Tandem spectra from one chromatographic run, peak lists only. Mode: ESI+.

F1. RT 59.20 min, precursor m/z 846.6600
dominant [>30%]: 787.6943
intermediate [5-30%]: 184.2287; 464.3287; 661.5873; 663.6439; 705.8121; 786.7214
minor [<5%]: 462.3862; 564.4346; 618.6672; 639.7141; 723.6101; 827.7061; 829.8842

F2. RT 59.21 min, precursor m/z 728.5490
dominant [>30%]: 337.2691; 339.2844
intermediate [5-30%]: 95.0843; 109.0997; 294.3113; 364.2562; 365.3001; 390.2716; 392.2869
minor [<5%]: 97.0999; 121.0995; 123.1152; 135.1149; 273.2540

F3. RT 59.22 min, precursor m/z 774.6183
dominant [>30%]: 184.0398
intermediate [5-30%]: 184.9979; 186.0409; 731.5363
minor [<5%]: 414.3544; 463.4261; 509.3654; 633.5112; 651.6152

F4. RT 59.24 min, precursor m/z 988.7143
dominant [>30%]: 390.0612; 426.0395; 842.5479; 946.6942; 970.2384; 971.1547
intermediate [5-30%]: 425.0599; 452.0240; 509.4931; 566.6708; 676.3685; 695.0078; 794.2986; 936.8534

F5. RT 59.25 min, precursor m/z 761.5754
dominant [>30%]: 184.0506
intermediate [5-30%]: 185.0423; 294.3384; 295.3028; 551.7154; 637.6449; 735.2343; 743.7736
minor [<5%]: 297.3412; 341.2902; 507.5831; 636.6122; 730.0470; 749.3826

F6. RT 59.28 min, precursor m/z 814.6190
dominant [>30%]: 184.0402
intermediate [5-30%]: 532.4290
minor [<5%]: 443.8767; 467.4755; 490.2337; 536.6729; 607.7880; 629.7004; 755.8220; 799.3257

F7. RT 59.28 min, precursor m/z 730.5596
dominant [>30%]: 184.0704; 337.2690; 338.2725; 339.2773; 589.5461
intermediate [5-30%]: 340.2880; 341.2915; 365.2996; 366.3026; 367.3057; 393.2893
minor [<5%]: 97.1001; 392.2852; 712.5444

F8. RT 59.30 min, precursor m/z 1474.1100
dominant [>30%]: 605.5593; 728.6157; 746.6030
intermediate [5-30%]: 392.2988; 745.8717; 994.9406; 996.9268
minor [<5%]: 337.3312; 364.3919; 390.4366; 587.6788; 606.5236; 631.7372; 968.8409

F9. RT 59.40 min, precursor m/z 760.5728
dominant [>30%]: 183.9714
intermediate [5-30%]: 636.5114
minor [<5%]: 281.0332; 290.1600; 294.3524; 477.4514; 478.4219; 496.4546; 504.1847; 506.4241; 519.3394; 551.3533; 614.7513; 637.6667

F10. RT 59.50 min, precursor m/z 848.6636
dominant [>30%]: 184.0132; 789.6975; 848.6648
intermediate [5-30%]: 464.4112; 489.2296; 538.5035; 539.2651; 650.3699; 665.5051; 762.9740; 831.5160
minor [<5%]: 465.3495; 480.1924; 707.7727

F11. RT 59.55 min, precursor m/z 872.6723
dominant [>30%]: 464.3519; 490.5309; 491.4464; 492.5486; 563.6188; 687.7843; 812.6256; 813.6826; 854.6853
intermediate [5-30%]: 184.0319; 545.8073; 731.5494; 790.7245; 814.6335

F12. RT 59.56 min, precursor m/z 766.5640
dominant [>30%]: 146.9797; 184.0706
intermediate [5-30%]: 95.0844; 119.0840; 121.0995; 185.0741; 186.0749; 279.2644; 308.3269; 361.2687; 389.2997; 406.3025; 668.4637; 707.4886

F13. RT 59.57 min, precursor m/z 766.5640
dominant [>30%]: 707.6906
intermediate [5-30%]: 184.0275; 345.1069; 500.3729; 526.3269; 530.5094; 586.5442; 668.8826; 708.6141; 744.6725
minor [<5%]: 347.1884; 480.9828; 561.5887; 604.7123

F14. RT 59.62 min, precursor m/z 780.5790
dominant [>30%]: 146.9796; 184.0705; 721.5029
intermediate [5-30%]: 95.0841; 97.1000; 121.0993; 293.2797; 356.2903; 387.2837; 388.2870; 389.2917; 391.3158; 575.5446; 639.5670

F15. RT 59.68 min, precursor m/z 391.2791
dominant [>30%]: 113.1134; 137.0397; 148.9983; 167.1782; 173.1181; 229.2754; 231.1934; 279.2380; 281.2346; 293.3396; 299.3153; 331.2833
intermediate [5-30%]: 131.1139; 261.0128

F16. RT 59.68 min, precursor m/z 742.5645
dominant [>30%]: 184.0706; 339.2846; 353.3004; 683.4885
intermediate [5-30%]: 146.9797; 365.3002; 367.3156; 390.2716; 404.2867; 537.5162; 559.4979; 601.5050; 742.5616
minor [<5%]: 337.2691

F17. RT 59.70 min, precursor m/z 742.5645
dominant [>30%]: 683.5439
intermediate [5-30%]: 184.0827; 373.1880; 682.5055; 684.1471
minor [<5%]: 475.1707; 496.7532; 569.4392; 579.0138; 579.8010; 669.3965; 698.8488; 700.8021; 718.2499

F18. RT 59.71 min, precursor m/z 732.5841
dominant [>30%]: 184.0937
intermediate [5-30%]: 371.9746; 463.3452; 467.4426; 478.3975; 587.6541; 591.6995; 607.6306; 608.6892; 609.4468; 634.9399
minor [<5%]: 328.1693; 464.5120; 540.5259

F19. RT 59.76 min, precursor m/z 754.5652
dominant [>30%]: 363.2843; 391.3152
intermediate [5-30%]: 95.0843; 109.0998; 121.0995; 294.3115; 364.2560; 365.3002; 392.2870
minor [<5%]: 93.0687; 107.0841; 123.1152; 135.1148; 266.2803

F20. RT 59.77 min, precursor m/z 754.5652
dominant [>30%]: 364.2538; 392.3123
intermediate [5-30%]: 363.3184; 365.3765; 390.4150; 391.3228; 613.6669; 736.6365
minor [<5%]: 266.2620; 294.2675; 393.3761; 695.5837; 696.6448; 737.7067

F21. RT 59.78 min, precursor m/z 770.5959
dominant [>30%]: 184.0411; 711.5615
intermediate [5-30%]: 502.4800
minor [<5%]: 445.5074; 458.2910; 473.4167; 483.7524; 486.4392; 566.0460; 590.4749; 702.6390; 710.4983; 729.0634; 761.3154

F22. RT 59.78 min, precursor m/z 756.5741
dominant [>30%]: 184.0705; 697.5060
intermediate [5-30%]: 146.9796; 363.2846; 364.2878; 365.2908; 391.3150; 392.3193; 393.3200; 551.5364; 573.4609; 615.5614; 756.5783
minor [<5%]: 573.5311

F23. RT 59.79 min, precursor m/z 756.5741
dominant [>30%]: 659.6400; 696.6852; 697.5765; 737.9888
intermediate [5-30%]: 323.3700; 392.3441; 393.7635; 473.2060; 632.2646; 633.6492; 657.8911; 660.6115; 679.3593; 739.6184

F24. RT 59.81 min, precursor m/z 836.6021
dominant [>30%]: 146.9796; 184.0706; 631.5565; 653.5376
intermediate [5-30%]: 777.5286
minor [<5%]: 95.0843; 109.0998; 135.1150; 207.9952; 265.2486; 293.2795; 467.2466; 495.2781; 836.6025

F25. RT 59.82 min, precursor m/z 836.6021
dominant [>30%]: 777.5897
intermediate [5-30%]: 653.6024
minor [<5%]: 512.1213; 540.5042; 778.2512; 811.5801

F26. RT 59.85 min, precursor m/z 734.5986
dominant [>30%]: 183.9527
intermediate [5-30%]: 589.5344; 611.5551
minor [<5%]: 184.9900; 427.3195; 479.3271; 523.6324; 551.6101; 552.5090; 588.8059; 609.7661; 610.6053; 716.0919; 716.7423

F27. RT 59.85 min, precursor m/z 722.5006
dominant [>30%]: 184.0080
intermediate [5-30%]: 185.0476; 465.3806; 483.3171; 552.7004; 599.6817; 659.5513; 661.2020; 680.6007; 696.6678; 704.3848
minor [<5%]: 228.1566; 240.2653; 456.9739

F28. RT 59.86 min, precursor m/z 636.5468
dominant [>30%]: 339.2684; 601.5385; 619.5462
intermediate [5-30%]: 337.3760; 581.3381; 618.5784
minor [<5%]: 304.1979; 311.3596; 353.3454; 374.1891; 409.2006; 563.3665; 578.5647; 602.4512

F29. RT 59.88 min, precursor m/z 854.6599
dominant [>30%]: 795.6292
intermediate [5-30%]: 184.0540; 669.6305; 671.5947; 713.6760; 769.9279; 794.8533; 796.4724; 836.8223; 837.7865
minor [<5%]: 572.3712; 750.8016; 767.5499; 827.6226

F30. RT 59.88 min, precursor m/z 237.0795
dominant [>30%]: 116.9666; 195.0334
intermediate [5-30%]: 134.9768
minor [<5%]: 152.9872; 237.0806

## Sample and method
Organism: Homo sapiens
Acquired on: LTQ Orbitrap Velos
Preparation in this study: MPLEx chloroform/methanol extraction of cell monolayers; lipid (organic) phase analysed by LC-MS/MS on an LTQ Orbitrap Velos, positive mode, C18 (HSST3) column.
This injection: treatment: pandemic H1N1 influenza virus (Cal04); time: 48 h; extract: MPLEx chloroform/methanol, organic phase (lipids); strain: Calu-3; material: cultured lung cells, lipid extract; method: lipidomics LC-MS/MS, positive mode, C18 column, LTQ Orbitrap Velos
Title: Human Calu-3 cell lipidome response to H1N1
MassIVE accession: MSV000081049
